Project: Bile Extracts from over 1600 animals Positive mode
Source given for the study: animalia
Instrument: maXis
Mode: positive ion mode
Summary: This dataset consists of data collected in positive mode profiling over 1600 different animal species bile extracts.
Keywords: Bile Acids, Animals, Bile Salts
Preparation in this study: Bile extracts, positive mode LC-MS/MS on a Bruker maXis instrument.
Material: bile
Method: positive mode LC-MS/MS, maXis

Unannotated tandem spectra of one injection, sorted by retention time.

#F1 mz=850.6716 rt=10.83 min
146.980 38
158.947 50
158.966 48
184.069 72
184.972 40
218.915 39
226.943 79
294.921 39
304.225 38
476.002 39
577.522 47
599.508 54
645.530 58
782.570 48
783.562 44
784.469 112
785.505 87
850.671 999

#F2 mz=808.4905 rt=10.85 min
146.981 205
167.959 65
167.981 237
184.073 131
185.992 82
226.954 62
301.212 63
373.210 204
374.203 50
480.248 123
487.221 111
488.225 55
509.201 44
552.246 119
603.508 60
625.519 87
750.527 59
808.488 999

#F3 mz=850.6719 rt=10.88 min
146.978 104
158.963 70
174.928 36
184.073 65
226.954 76
336.123 32
457.201 36
509.137 29
552.937 40
577.507 29
599.502 31
660.547 38
782.559 47
783.541 30
784.468 120
785.478 39
786.483 33
850.673 999

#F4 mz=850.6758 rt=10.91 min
147.007 27
184.076 71
226.940 45
302.954 28
600.447 32
723.508 37
735.432 29
782.560 39
783.593 27
784.482 98
850.678 999

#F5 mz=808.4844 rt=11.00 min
146.980 62
167.982 27
184.071 153
185.063 28
185.988 32
336.053 27
373.209 38
437.235 32
487.203 52
552.248 62
625.465 41
626.528 49
671.465 28
671.517 29
747.457 40
749.499 62
750.505 30
808.489 999

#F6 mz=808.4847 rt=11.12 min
146.963 36
167.980 50
184.071 73
200.951 23
226.949 33
264.111 29
362.928 22
480.237 22
487.203 22
552.198 34
621.472 23
625.516 39
626.356 23
749.464 36
749.528 51
751.526 38
805.610 23
808.483 999

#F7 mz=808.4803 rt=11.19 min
146.982 81
167.974 60
184.073 69
200.953 26
226.921 29
226.958 59
312.994 30
480.245 40
487.210 40
552.224 25
552.260 25
603.521 27
625.386 25
626.515 61
749.500 77
751.506 27
765.432 37
808.485 999

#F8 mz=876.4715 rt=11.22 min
101.078 68
167.982 61
226.024 66
226.960 100
270.976 57
301.214 70
480.239 125
530.965 61
552.246 71
603.233 54
625.519 85
749.496 108
808.487 999
808.611 77
809.321 63
809.497 573
809.586 104
810.464 186

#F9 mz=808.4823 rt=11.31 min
146.982 70
167.981 43
184.072 138
226.950 37
362.928 31
370.998 26
373.183 27
462.939 29
468.880 27
625.502 40
625.535 52
671.470 27
674.599 40
675.606 36
749.523 65
750.522 34
805.690 27
808.482 999

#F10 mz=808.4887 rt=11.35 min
146.983 40
175.134 44
184.071 157
226.954 76
264.965 40
487.193 41
552.242 41
625.512 81
626.518 39
671.516 41
674.550 118
674.601 124
675.584 42
675.627 40
749.446 54
749.489 86
750.528 60
808.485 999

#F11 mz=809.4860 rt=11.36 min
146.982 243
167.959 66
167.976 89
184.064 120
207.962 66
226.955 70
270.975 66
480.272 78
524.982 66
604.534 75
625.519 139
674.563 219
674.602 345
675.610 203
676.628 113
749.506 199
750.520 89
809.486 999

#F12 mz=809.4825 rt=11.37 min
124.939 174
146.983 525
167.978 294
185.985 281
226.953 162
373.206 335
374.209 148
487.186 151
487.228 148
488.215 172
552.246 246
603.526 194
625.486 166
625.530 156
671.616 184
674.611 447
675.613 270
809.485 999

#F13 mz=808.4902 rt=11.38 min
146.981 66
167.981 50
184.074 135
185.985 60
226.944 105
487.218 39
552.243 171
581.934 37
625.516 79
670.597 58
674.606 221
675.611 184
746.447 37
749.481 70
749.530 72
750.519 48
805.514 45
808.484 999

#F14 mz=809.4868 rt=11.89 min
134.990 294
146.982 898
167.980 999
184.072 736
185.995 510
373.213 616
415.192 321
415.223 481
437.196 390
480.242 432
487.216 638
488.242 270
552.227 351
553.263 255
625.511 586
626.476 289
626.518 343
749.504 265

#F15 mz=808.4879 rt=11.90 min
146.978 87
167.976 49
184.060 64
185.988 39
226.957 78
270.970 43
367.950 36
373.210 45
415.223 36
480.246 55
487.221 50
530.266 37
625.460 46
625.523 100
626.501 36
749.503 95
808.482 999

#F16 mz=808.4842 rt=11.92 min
146.980 102
167.977 80
184.074 169
239.117 33
362.927 36
373.211 32
374.216 35
480.259 57
487.195 35
615.577 33
625.497 47
625.534 111
626.440 43
671.526 43
673.019 35
749.495 92
806.587 38
808.492 999

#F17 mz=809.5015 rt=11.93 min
146.977 124
158.968 81
164.018 87
167.984 185
184.077 151
185.988 100
226.942 135
265.962 144
373.200 149
504.065 83
552.239 115
625.517 277
626.518 81
749.504 203
750.510 165
809.502 999

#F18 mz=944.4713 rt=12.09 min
135.002 85
146.977 75
167.986 37
226.948 118
367.082 40
373.207 63
487.228 39
530.254 36
553.234 40
741.220 37
808.244 43
808.493 999
809.296 40
809.427 112
809.497 293
810.446 59
810.491 109
811.596 40

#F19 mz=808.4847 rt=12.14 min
146.983 76
167.982 149
184.074 219
185.993 121
301.211 47
336.930 32
373.205 92
415.214 57
480.247 83
487.219 202
552.240 135
553.246 77
603.533 58
625.499 62
626.511 49
749.493 35
765.429 42
808.486 999

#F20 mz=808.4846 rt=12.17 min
146.981 116
167.982 212
184.074 382
185.991 71
226.952 67
301.207 70
373.211 139
480.239 62
487.222 98
552.248 118
553.236 43
603.530 42
625.463 49
625.519 95
749.514 54
750.510 46
765.453 41
808.484 999

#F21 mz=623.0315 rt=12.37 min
287.944 75
289.941 87
290.924 70
329.953 97
331.953 123
353.956 78
393.963 227
413.970 189
415.965 129
455.988 180
457.985 81
475.990 165
477.987 358
539.890 67
540.007 999
541.012 167
558.019 319
623.030 797

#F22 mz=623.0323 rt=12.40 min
289.951 61
329.958 61
331.958 171
333.952 79
351.954 78
393.967 242
395.963 80
413.977 129
415.966 138
455.989 256
457.981 89
475.995 295
477.987 405
478.978 108
540.004 999
541.003 106
558.018 299
623.035 682

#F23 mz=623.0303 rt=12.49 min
287.946 57
289.944 60
331.951 115
351.959 93
353.952 57
393.923 58
393.968 221
413.975 199
415.975 184
455.988 246
457.983 71
475.996 301
477.988 370
478.982 60
540.006 999
541.009 133
558.019 341
623.032 847

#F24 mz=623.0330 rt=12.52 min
245.935 55
289.941 76
291.938 61
329.959 66
331.953 130
351.961 101
373.966 75
393.966 284
413.977 147
415.974 176
455.989 211
457.982 70
475.994 238
477.988 354
540.003 915
541.009 135
558.015 389
623.031 999

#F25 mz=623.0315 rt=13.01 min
269.937 56
289.945 72
291.936 55
331.954 98
351.961 97
353.953 55
393.970 249
413.977 145
415.972 175
455.991 219
457.978 70
475.992 258
477.989 349
478.986 60
540.006 991
541.011 127
558.015 313
623.031 999

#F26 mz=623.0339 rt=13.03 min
269.939 48
331.956 123
333.949 51
351.961 115
353.957 65
393.969 240
395.965 47
413.977 158
415.972 145
455.984 184
457.985 52
475.990 226
477.989 378
478.987 68
540.008 999
541.011 85
558.016 359
623.031 869

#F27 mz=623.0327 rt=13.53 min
269.942 45
289.946 89
331.957 108
333.948 55
351.962 110
393.972 218
413.974 120
415.971 138
455.988 156
457.983 66
475.992 211
477.989 389
478.984 50
540.006 999
541.007 122
558.016 320
559.014 45
623.032 953

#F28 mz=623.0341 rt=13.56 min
289.943 97
290.928 56
331.953 125
333.948 52
351.959 128
353.956 63
393.970 261
413.979 163
415.973 169
455.991 216
457.984 94
475.991 267
477.990 420
478.979 68
540.006 999
541.012 144
558.017 361
623.033 996
